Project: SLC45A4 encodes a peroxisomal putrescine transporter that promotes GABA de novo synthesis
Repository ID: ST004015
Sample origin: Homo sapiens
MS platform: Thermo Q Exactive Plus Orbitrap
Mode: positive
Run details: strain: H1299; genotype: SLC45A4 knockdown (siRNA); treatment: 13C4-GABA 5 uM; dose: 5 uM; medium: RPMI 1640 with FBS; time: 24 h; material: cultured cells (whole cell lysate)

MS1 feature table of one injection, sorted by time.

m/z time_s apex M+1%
406.279 434 2.6e5 22
102.055 434 1.5e5 -
431.384 434 4.8e4 -
380.254 434 3.2e4 -
301.212 434 4.2e4 -
344.157 434 5.3e4 -
118.065 434 4.1e4 -
330.139 434 3.7e4 -
388.341 435 5.3e4 -
378.960 435 3.4e4 -
315.122 435 9.6e4 -
371.315 435 7.3e4 -
186.112 435 5.3e4 -
265.955 435 4.7e4 -
284.185 435 9.3e4 -
226.180 436 1.5e5 -
187.108 436 6.4e4 -
333.152 436 4.9e4 -
240.015 436 4.6e4 -
252.144 436 3.9e4 -
362.225 436 1.1e5 -
105.034 436 7.0e4 -
130.123 436 3.4e4 -
294.154 437 1.9e5 -
156.102 437 5.7e4 -
200.128 438 6.9e4 -
157.049 438 4.0e4 -
225.159 438 3.5e4 -
332.149 438 2.1e5 -
164.029 438 5.9e4 -
416.373 438 4.1e4 -
199.169 438 3.5e4 -
228.195 438 2.7e5 -
277.128 438 2.4e5 -
149.060 438 1.9e5 -
244.190 438 1.1e5 -
343.153 439 2.1e5 -
247.057 439 1.6e5 -
338.341 439 6.4e4 -
166.086 439 6.3e4 -
142.086 439 3.2e4 -
168.102 439 5.2e4 -
198.185 439 5.5e4 -
278.131 439 3.7e4 -
269.039 439 3.6e4 -
89.071 440 1.3e5 -
174.149 441 5.1e4 -
203.091 441 4.1e4 -
209.153 441 3.7e4 -
174.112 441 3.6e4 -
391.030 441 3.4e4 -
219.174 442 7.6e4 -
194.102 442 5.2e4 -
147.080 442 4.9e4 -
399.177 442 9.1e4 -
164.078 442 5.4e4 -
234.170 442 3.4e4 -
200.201 443 1.1e5 -
237.016 443 4.0e4 -
224.042 443 7.3e4 -
315.044 444 3.4e4 -
205.068 444 3.5e4 -
317.985 444 3.9e4 -
424.281 444 3.8e4 -
198.993 445 7.7e4 -
78.040 445 4.5e4 -
208.169 445 3.9e4 -
359.020 445 3.7e4 -
283.033 445 3.6e4 -
174.087 445 1.3e5 -
123.007 445 1.1e5 -
299.010 445 6.7e4 -
283.970 445 3.8e4 -
183.015 445 1.1e5 -
101.079 445 3.6e4 -
280.996 446 2.3e5 -
374.996 446 7.7e4 -
240.019 446 2.1e5 -
362.999 446 4.6e4 -
277.992 446 4.5e4 -
205.010 446 4.1e4 -
273.995 446 4.0e4 -
175.119 446 3.5e4 -
300.028 447 3.4e4 -
316.005 447 6.5e4 -
202.144 447 3.1e4 -
292.008 447 3.7e4 -
184.003 448 7.8e4 -
310.201 448 3.3e4 -
115.076 448 3.3e4 -
229.049 449 4.2e4 -
251.031 450 5.0e4 -
265.018 450 5.8e4 -
217.129 450 3.4e4 -
133.086 452 4.0e4 -
173.092 452 6.6e4 -
438.985 455 3.9e4 -
341.005 456 4.9e4 -
356.982 457 1.2e5 -
224.979 457 6.3e4 -
